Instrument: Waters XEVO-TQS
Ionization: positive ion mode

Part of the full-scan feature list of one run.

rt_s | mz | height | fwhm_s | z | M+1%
448 | 595.481 | 1.3e8 | 6 | - | -
448 | 595.353 | 1.3e8 | 6 | - | -
448 | 595.289 | 1.3e8 | 8 | - | -
448 | 595.161 | 1.3e8 | 8 | - | -
448 | 595.097 | 1.3e8 | 8 | - | -
448 | 595.033 | 1.3e8 | 6 | - | -
448 | 595.225 | 1.3e8 | 8 | - | -
450 | 628.125 | 1.1e8 | 16 | - | -
450 | 628.253 | 1.0e8 | 16 | - | -
450 | 628.189 | 1.0e8 | 18 | - | -
450 | 628.381 | 9.3e7 | 16 | - | -
452 | 359.355 | 1.3e8 | 165 | - | -
452 | 146.399 | 1.3e8 | 147 | - | -
452 | 584.216 | 1.1e8 | 16 | - | -
452 | 628.061 | 1.1e8 | 16 | - | -
452 | 584.024 | 1.1e8 | 16 | - | -
452 | 583.960 | 1.0e8 | 16 | - | -
452 | 584.344 | 9.4e7 | 16 | - | -
452 | 628.317 | 9.3e7 | 16 | - | -
452 | 583.832 | 9.1e7 | 16 | - | -
454 | 733.035 | 1.3e8 | 6 | - | -
454 | 732.971 | 1.3e8 | 6 | - | -
454 | 732.907 | 1.3e8 | 6 | - | -
454 | 732.843 | 1.3e8 | 6 | - | -
454 | 732.715 | 1.3e8 | 6 | - | -
454 | 732.651 | 1.3e8 | 6 | - | -
454 | 731.563 | 1.3e8 | 6 | - | -
454 | 688.293 | 1.3e8 | 8 | - | -
454 | 688.101 | 1.3e8 | 8 | - | -
454 | 688.037 | 1.3e8 | 8 | - | -
454 | 687.973 | 1.3e8 | 8 | - | -
454 | 687.845 | 1.3e8 | 8 | - | -
454 | 687.781 | 1.3e8 | 8 | - | -
454 | 687.717 | 1.3e8 | 8 | - | -
454 | 688.165 | 1.3e8 | 8 | - | -
454 | 584.088 | 1.1e8 | 16 | - | -
454 | 584.152 | 1.1e8 | 16 | - | -
454 | 584.280 | 1.1e8 | 16 | - | -
454 | 583.896 | 1.1e8 | 16 | - | -
454 | 731.499 | 1.0e8 | 8 | - | -
